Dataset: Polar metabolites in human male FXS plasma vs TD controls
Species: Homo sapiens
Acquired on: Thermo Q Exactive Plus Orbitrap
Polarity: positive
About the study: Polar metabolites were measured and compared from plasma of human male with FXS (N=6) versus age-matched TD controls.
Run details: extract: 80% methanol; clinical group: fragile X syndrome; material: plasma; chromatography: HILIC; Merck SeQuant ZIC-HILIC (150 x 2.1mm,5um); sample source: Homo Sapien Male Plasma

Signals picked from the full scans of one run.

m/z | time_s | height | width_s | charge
250.050 | 404 | 2.0e6 | 26 | -
203.139 | 404 | 1.6e6 | 14 | 1
157.097 | 405 | 7.8e5 | 19 | -
74.079 | 405 | 5.3e5 | 10 | -
194.048 | 405 | 4.7e5 | 14 | -
170.092 | 406 | 2.1e7 | 16 | 1
118.076 | 406 | 1.0e6 | 11 | -
189.123 | 406 | 7.5e5 | 14 | 1
88.076 | 408 | 6.6e6 | 11 | -
136.076 | 408 | 3.9e6 | 14 | 1
165.054 | 408 | 3.5e6 | 16 | 1
123.044 | 408 | 1.6e6 | 16 | 1
119.049 | 408 | 9.7e5 | 16 | -
147.044 | 408 | 9.1e5 | 16 | -
91.055 | 408 | 5.9e5 | 17 | -
226.045 | 408 | 5.4e5 | 16 | -
182.081 | 409 | 1.1e7 | 16 | 1
188.101 | 409 | 5.5e5 | 14 | -
241.154 | 411 | 6.1e5 | 17 | 1
74.097 | 414 | 6.3e6 | 14 | -
138.102 | 414 | 4.9e6 | 13 | -
125.071 | 414 | 2.0e6 | 70 | 1
168.069 | 414 | 1.0e6 | 13 | -
111.092 | 414 | 9.6e5 | 7 | -
179.154 | 414 | 4.9e5 | 20 | -
104.118 | 415 | 2.6e6 | 90 | -
88.076 | 416 | 9.3e6 | 9 | 1
123.055 | 416 | 3.3e6 | 30 | -
124.087 | 416 | 2.6e6 | 11 | -
249.108 | 416 | 2.2e6 | 11 | 1
205.118 | 416 | 6.8e5 | 13 | -
143.081 | 416 | 6.5e5 | 14 | -
139.018 | 416 | 5.6e5 | 96 | -
105.102 | 418 | 8.3e6 | 21 | -
229.154 | 418 | 7.5e6 | 13 | 1
140.118 | 418 | 2.2e6 | 28 | -
224.128 | 418 | 2.0e6 | 220 | 1
126.103 | 418 | 1.8e6 | 17 | -
86.097 | 418 | 1.7e6 | 26 | -
131.118 | 418 | 1.5e6 | 94 | -
115.087 | 418 | 1.3e6 | 19 | -
111.092 | 418 | 1.1e6 | 26 | 1
233.124 | 418 | 8.8e5 | 11 | -
123.040 | 418 | 8.0e5 | 103 | -
156.042 | 418 | 6.6e5 | 6 | -
114.103 | 418 | 6.2e5 | 71 | -
154.134 | 418 | 6.1e5 | 88 | -
128.118 | 418 | 5.3e5 | 38 | -
87.092 | 419 | 1.6e6 | 17 | -
88.076 | 421 | 8.9e6 | 20 | -
138.102 | 421 | 3.2e6 | 9 | 1
219.097 | 421 | 9.1e5 | 11 | -
162.133 | 422 | 6.5e5 | 9 | -
105.103 | 423 | 6.2e6 | 11 | 1
162.126 | 423 | 8.8e5 | 11 | -
102.128 | 423 | 4.7e5 | 289 | -
104.107 | 425 | 4.1e6 | 10 | -
162.112 | 426 | 7.8e8 | 13 | 1
163.109 | 426 | 2.9e6 | 13 | -
124.087 | 426 | 2.6e6 | 10 | -
102.092 | 426 | 2.3e6 | 13 | 1
103.039 | 426 | 1.2e6 | 13 | -
168.068 | 426 | 6.1e5 | 11 | -
160.133 | 429 | 2.0e7 | 13 | 1
162.099 | 429 | 8.3e5 | 17 | -
146.117 | 431 | 1.8e7 | 14 | 1
173.092 | 431 | 5.1e5 | 14 | -
113.107 | 432 | 2.6e6 | 9 | -
162.089 | 432 | 4.4e5 | 7 | -
74.097 | 433 | 6.4e6 | 14 | -
175.108 | 433 | 1.8e6 | 11 | 1
166.053 | 433 | 1.1e6 | 11 | -
171.149 | 435 | 2.6e6 | 476 | -
113.107 | 439 | 3.6e6 | 51 | -
144.102 | 439 | 2.5e6 | 21 | 1
196.060 | 441 | 6.0e5 | 10 | -
123.055 | 442 | 4.4e6 | 19 | 1
194.102 | 442 | 3.0e6 | 67 | -
116.071 | 442 | 1.7e6 | 23 | -
129.102 | 442 | 1.2e6 | 34 | -
259.092 | 442 | 8.6e5 | 11 | 1
168.069 | 442 | 7.8e5 | 27 | -
276.195 | 442 | 7.5e5 | 39 | 1
191.102 | 442 | 6.8e5 | 26 | 1
104.107 | 443 | 3.7e6 | 41 | -
276.144 | 443 | 9.8e5 | 11 | 1
168.076 | 445 | 5.3e5 | 11 | -
212.095 | 446 | 3.6e7 | 20 | 1
262.128 | 448 | 4.7e5 | 13 | -
235.092 | 449 | 1.2e6 | 26 | 1
214.090 | 451 | 1.6e6 | 20 | -
158.154 | 451 | 6.6e5 | 24 | -
90.055 | 453 | 9.4e5 | 13 | -
88.076 | 455 | 4.9e6 | 10 | -
189.123 | 455 | 5.0e5 | 16 | -
136.062 | 456 | 7.7e6 | 43 | 1
123.055 | 456 | 4.1e6 | 23 | -
174.087 | 458 | 6.7e5 | 11 | 1
205.068 | 458 | 5.2e5 | 13 | -
205.082 | 458 | 5.0e5 | 11 | -
127.087 | 463 | 1.4e6 | 10 | 1
213.123 | 463 | 5.3e5 | 47 | -
111.055 | 465 | 1.5e6 | 6 | -
126.103 | 465 | 1.5e6 | 27 | 1
141.102 | 465 | 1.1e6 | 53 | -
74.061 | 466 | 3.4e6 | 9 | 1
140.118 | 466 | 2.3e6 | 17 | 1
120.066 | 468 | 1.3e7 | 11 | 1
88.076 | 468 | 1.2e7 | 40 | -
105.102 | 468 | 9.7e6 | 23 | 1
102.055 | 468 | 3.2e6 | 11 | 1
83.061 | 468 | 2.0e6 | 7 | -
132.065 | 468 | 1.7e6 | 6 | -
70.066 | 468 | 5.8e5 | 46 | -
144.113 | 468 | 5.4e5 | 40 | -
156.077 | 469 | 1.1e8 | 14 | 1
157.080 | 469 | 7.5e6 | 14 | 1
111.055 | 469 | 5.1e6 | 6 | 1
104.118 | 469 | 4.7e6 | 40 | -
162.097 | 469 | 4.1e6 | 14 | -
138.102 | 469 | 3.0e6 | 54 | -
127.087 | 469 | 1.6e6 | 36 | -
110.071 | 471 | 3.7e7 | 14 | 1
178.058 | 471 | 7.3e6 | 11 | 1
95.061 | 471 | 2.4e6 | 20 | 1
114.066 | 471 | 2.1e6 | 6 | -
93.045 | 471 | 1.4e6 | 11 | 1
157.074 | 471 | 1.2e6 | 13 | -
115.088 | 471 | 1.1e6 | 13 | -
166.097 | 471 | 9.1e5 | 23 | -
106.086 | 472 | 8.0e6 | 14 | 1
112.087 | 472 | 1.3e6 | 16 | -
90.055 | 473 | 1.1e7 | 6 | -
111.055 | 473 | 4.9e6 | 14 | 1
133.074 | 473 | 3.1e6 | 7 | -
124.087 | 473 | 1.9e6 | 6 | -
252.144 | 473 | 8.3e5 | 150 | -
220.108 | 473 | 8.3e5 | 20 | -
132.066 | 476 | 9.8e6 | 13 | 1
132.081 | 476 | 3.1e6 | 13 | -
83.061 | 476 | 2.5e6 | 9 | -
263.146 | 478 | 6.4e5 | 10 | -
132.077 | 479 | 4.3e8 | 14 | 1
133.080 | 479 | 1.9e7 | 14 | 1
133.074 | 479 | 4.8e6 | 13 | 1
258.110 | 479 | 3.7e6 | 13 | 1
86.060 | 479 | 1.5e6 | 17 | -
114.066 | 481 | 1.3e7 | 11 | 1
136.048 | 481 | 3.5e6 | 11 | -
154.059 | 481 | 2.5e6 | 11 | -
203.052 | 481 | 1.0e6 | 13 | -
124.087 | 482 | 2.0e6 | 34 | -
170.032 | 482 | 1.4e6 | 11 | -
156.042 | 482 | 1.2e6 | 9 | -
86.097 | 482 | 1.1e6 | 51 | -
140.068 | 482 | 1.0e6 | 9 | -
152.118 | 482 | 9.7e5 | 47 | -
203.175 | 482 | 9.6e5 | 48 | -
280.092 | 482 | 9.0e5 | 11 | 1
195.113 | 482 | 8.6e5 | 18 | -
152.022 | 482 | 7.6e5 | 9 | -
202.097 | 482 | 7.5e5 | 20 | -
230.150 | 482 | 6.7e5 | 10 | -
91.059 | 482 | 6.1e5 | 13 | -
194.129 | 482 | 5.7e5 | 10 | -
127.123 | 482 | 5.6e5 | 7 | -
177.102 | 482 | 5.2e5 | 24 | -
116.107 | 482 | 4.4e5 | 26 | -
138.103 | 483 | 1.8e6 | 9 | -
212.139 | 483 | 7.6e5 | 26 | -
965.490 | 483 | 5.3e5 | 16 | -
129.066 | 485 | 3.7e7 | 11 | 1
84.045 | 485 | 8.6e6 | 4 | 1
83.061 | 485 | 5.5e6 | 11 | 1
234.077 | 485 | 5.1e6 | 17 | 1
87.092 | 485 | 2.7e6 | 40 | -
131.053 | 485 | 2.1e6 | 4 | -
250.051 | 485 | 1.9e6 | 23 | 1
230.096 | 485 | 8.2e5 | 11 | 1
280.186 | 485 | 7.0e5 | 31 | 1
343.164 | 485 | 6.2e5 | 18 | -
309.129 | 485 | 5.8e5 | 16 | -
114.103 | 486 | 6.8e5 | 44 | -
217.129 | 486 | 6.0e5 | 13 | -
133.074 | 488 | 1.0e6 | 10 | -
965.602 | 488 | 5.8e5 | 13 | -
128.118 | 488 | 4.8e5 | 50 | -
169.058 | 489 | 1.1e7 | 14 | 1
229.118 | 489 | 3.9e6 | 14 | 1
113.107 | 489 | 2.4e6 | 6 | -
151.048 | 489 | 2.2e6 | 13 | 1
152.032 | 489 | 1.4e6 | 13 | -
979.718 | 489 | 8.7e5 | 14 | -
980.053 | 489 | 6.6e5 | 7 | -
979.608 | 489 | 5.8e5 | 9 | 3
89.079 | 489 | 5.6e5 | 44 | -
185.032 | 489 | 5.2e5 | 13 | -
123.040 | 490 | 7.9e5 | 55 | -
130.046 | 490 | 6.3e5 | 13 | -
147.072 | 490 | 5.1e5 | 14 | -
979.497 | 490 | 4.6e5 | 10 | 3
84.045 | 492 | 3.0e7 | 16 | 1
105.102 | 492 | 1.0e7 | 21 | -
74.097 | 492 | 6.9e6 | 67 | -
126.022 | 492 | 2.1e6 | 13 | -
72.081 | 492 | 1.9e6 | 14 | -
153.066 | 492 | 8.5e5 | 14 | -
211.108 | 492 | 5.0e5 | 17 | -
147.076 | 493 | 1.3e8 | 14 | 1
130.050 | 493 | 1.3e8 | 14 | 1
84.045 | 493 | 2.8e7 | 9 | 1
131.053 | 493 | 7.4e6 | 14 | 1
148.080 | 493 | 7.3e6 | 13 | 1
171.076 | 493 | 3.0e6 | 14 | 1
101.071 | 493 | 3.0e6 | 16 | 1
148.073 | 493 | 1.0e6 | 13 | -
146.081 | 493 | 8.6e5 | 17 | -
128.071 | 493 | 5.4e5 | 20 | -
146.092 | 495 | 6.8e5 | 13 | -
365.105 | 498 | 1.5e6 | 9 | 1
88.076 | 499 | 9.2e6 | 7 | -
239.064 | 499 | 6.3e5 | 10 | -
217.082 | 500 | 7.1e6 | 13 | 1
133.061 | 500 | 2.9e6 | 13 | 1
189.087 | 500 | 1.6e6 | 16 | 1
87.056 | 500 | 5.2e5 | 13 | -
136.062 | 502 | 4.1e6 | 14 | -
177.087 | 502 | 8.1e5 | 10 | -
477.113 | 502 | 4.4e5 | 9 | -
219.097 | 508 | 6.2e5 | 10 | -
826.100 | 509 | 6.3e5 | 14 | 1
73.274 | 510 | 5.6e5 | 7 | -
102.054 | 510 | 5.3e5 | 7 | -
293.097 | 512 | 2.9e8 | 13 | 1
331.044 | 512 | 1.6e8 | 13 | 1
661.081 | 512 | 1.7e7 | 11 | 1
160.060 | 512 | 9.1e6 | 13 | 1
132.065 | 512 | 3.8e6 | 13 | 1
349.055 | 512 | 3.6e6 | 13 | 1
496.063 | 512 | 3.4e6 | 11 | 2
139.018 | 512 | 2.0e6 | 18 | -
97.992 | 512 | 1.2e6 | 20 | -
991.119 | 512 | 6.2e5 | 11 | 1
661.583 | 512 | 4.9e5 | 10 | -
410.018 | 512 | 4.9e5 | 13 | -
350.018 | 512 | 4.5e5 | 11 | -
372.071 | 513 | 1.2e7 | 13 | 1
315.067 | 513 | 9.7e6 | 14 | 1
335.037 | 513 | 3.5e6 | 13 | 1
645.104 | 513 | 1.7e6 | 11 | 1
353.026 | 513 | 1.4e6 | 21 | -
287.055 | 513 | 1.3e6 | 13 | 1
328.081 | 513 | 1.0e6 | 13 | -
371.075 | 513 | 1.0e6 | 14 | -
247.092 | 513 | 9.5e5 | 13 | -
73.453 | 513 | 7.8e5 | 11 | -
665.074 | 513 | 7.2e5 | 10 | 1
118.061 | 516 | 1.3e6 | 4 | -
436.087 | 516 | 4.8e5 | 13 | -
74.097 | 517 | 4.7e6 | 9 | -
106.050 | 517 | 1.8e6 | 13 | -
130.050 | 519 | 2.1e6 | 13 | -
315.079 | 520 | 1.4e7 | 26 | 1
148.060 | 520 | 2.4e6 | 11 | 1
118.061 | 523 | 5.3e6 | 11 | 1
159.076 | 527 | 1.5e7 | 11 | 1
176.103 | 527 | 1.3e7 | 11 | 1
317.056 | 527 | 5.8e6 | 11 | 1
113.071 | 527 | 1.5e6 | 13 | 1
355.011 | 527 | 6.5e5 | 13 | 1
74.097 | 529 | 6.2e6 | 13 | -
88.076 | 529 | 5.8e6 | 19 | -
115.087 | 529 | 7.2e5 | 19 | -
114.055 | 529 | 4.5e5 | 30 | -
198.085 | 532 | 8.6e5 | 14 | -
297.108 | 533 | 6.2e5 | 10 | 1
105.102 | 536 | 8.5e6 | 10 | -
276.119 | 543 | 1.4e6 | 12 | 1
298.052 | 545 | 9.2e5 | 19 | 1
140.118 | 550 | 1.1e6 | 125 | -
74.097 | 552 | 6.2e6 | 27 | -
105.102 | 553 | 1.1e7 | 17 | -
241.031 | 558 | 3.6e6 | 13 | 1
263.013 | 558 | 7.2e5 | 12 | -
126.103 | 558 | 6.9e5 | 55 | -
114.103 | 558 | 6.6e5 | 94 | -
234.077 | 558 | 4.6e5 | 114 | -
145.133 | 559 | 4.7e5 | 88 | -
104.118 | 569 | 2.3e6 | 62 | -
127.087 | 569 | 5.4e5 | 12 | -
87.092 | 572 | 1.4e6 | 110 | -
105.102 | 576 | 1.2e7 | 26 | -
106.106 | 581 | 5.8e5 | 112 | -
88.076 | 584 | 1.2e7 | 42 | 1
104.107 | 584 | 9.8e6 | 6 | -
104.107 | 589 | 3.4e7 | 4 | -
126.103 | 589 | 5.7e5 | 50 | -
70.066 | 589 | 5.2e5 | 125 | -
74.097 | 591 | 6.7e6 | 79 | -
127.087 | 595 | 5.2e5 | 85 | -
105.110 | 597 | 2.9e6 | 19 | 1
104.107 | 598 | 5.1e7 | 12 | 1
175.144 | 621 | 1.8e6 | 16 | 1
203.150 | 634 | 4.4e6 | 19 | 1
88.076 | 638 | 1.0e7 | 27 | -
293.097 | 651 | 1.8e6 | 13 | 1
105.102 | 663 | 7.5e6 | 7 | -
88.076 | 666 | 8.8e6 | 10 | -
74.097 | 666 | 5.9e6 | 13 | -
88.076 | 674 | 9.8e6 | 7 | -
74.097 | 674 | 6.3e6 | 23 | -
189.160 | 680 | 1.9e6 | 17 | 1
127.087 | 687 | 4.4e5 | 9 | -
116.071 | 689 | 7.0e6 | 17 | 1
133.097 | 689 | 6.6e6 | 16 | 1
115.087 | 689 | 2.6e6 | 16 | -
105.102 | 692 | 1.0e7 | 29 | -
123.055 | 693 | 3.7e6 | 117 | -
130.086 | 712 | 1.2e6 | 19 | 1
88.076 | 713 | 1.1e7 | 51 | -
161.128 | 713 | 6.3e6 | 17 | 1
105.102 | 721 | 1.1e7 | 74 | -
88.076 | 726 | 1.1e7 | 62 | -
123.055 | 742 | 4.2e6 | 49 | -
127.087 | 747 | 5.5e5 | 43 | -
130.086 | 751 | 8.3e6 | 19 | 1
129.102 | 751 | 6.6e5 | 29 | -
191.102 | 751 | 4.9e5 | 19 | -
147.113 | 753 | 1.1e7 | 19 | 1
84.081 | 753 | 4.1e6 | 20 | 1
104.118 | 753 | 2.3e6 | 307 | -
123.055 | 770 | 4.4e6 | 59 | -
127.087 | 770 | 5.1e5 | 16 | -
105.102 | 774 | 9.8e6 | 36 | -
113.107 | 777 | 3.6e6 | 289 | -
74.097 | 779 | 7.5e6 | 38 | -
175.119 | 784 | 2.5e7 | 23 | 1
181.139 | 784 | 1.3e6 | 23 | -
105.102 | 805 | 7.3e6 | 6 | -
112.087 | 805 | 5.3e5 | 61 | -
189.134 | 812 | 7.4e5 | 22 | -
74.097 | 818 | 6.5e6 | 13 | -
123.055 | 818 | 4.4e6 | 25 | -
88.076 | 821 | 8.9e6 | 7 | -
127.087 | 822 | 5.2e5 | 52 | 1
105.102 | 832 | 8.7e6 | 12 | -
127.087 | 835 | 5.2e5 | 28 | -
74.097 | 841 | 7.1e6 | 7 | -
74.097 | 849 | 7.2e6 | 16 | -
105.102 | 865 | 8.8e6 | 28 | -
127.087 | 865 | 4.6e5 | 9 | -
105.102 | 870 | 8.7e6 | 30 | -
74.097 | 870 | 7.8e6 | 10 | -
127.087 | 877 | 4.9e5 | 13 | -
74.097 | 878 | 7.6e6 | 14 | -
74.097 | 893 | 8.1e6 | 30 | -
105.102 | 900 | 8.5e6 | 10 | -
127.087 | 909 | 5.3e5 | 10 | -
105.102 | 913 | 8.6e6 | 10 | -
127.087 | 929 | 5.3e5 | 29 | -
74.097 | 932 | 8.1e6 | 36 | -
88.076 | 938 | 9.9e6 | 13 | -
105.102 | 951 | 8.7e6 | 20 | -
127.087 | 961 | 5.4e5 | 7 | -
88.076 | 962 | 1.0e7 | 32 | -
105.102 | 964 | 8.5e6 | 19 | -
127.087 | 970 | 5.2e5 | 12 | -
88.076 | 977 | 1.0e7 | 16 | -
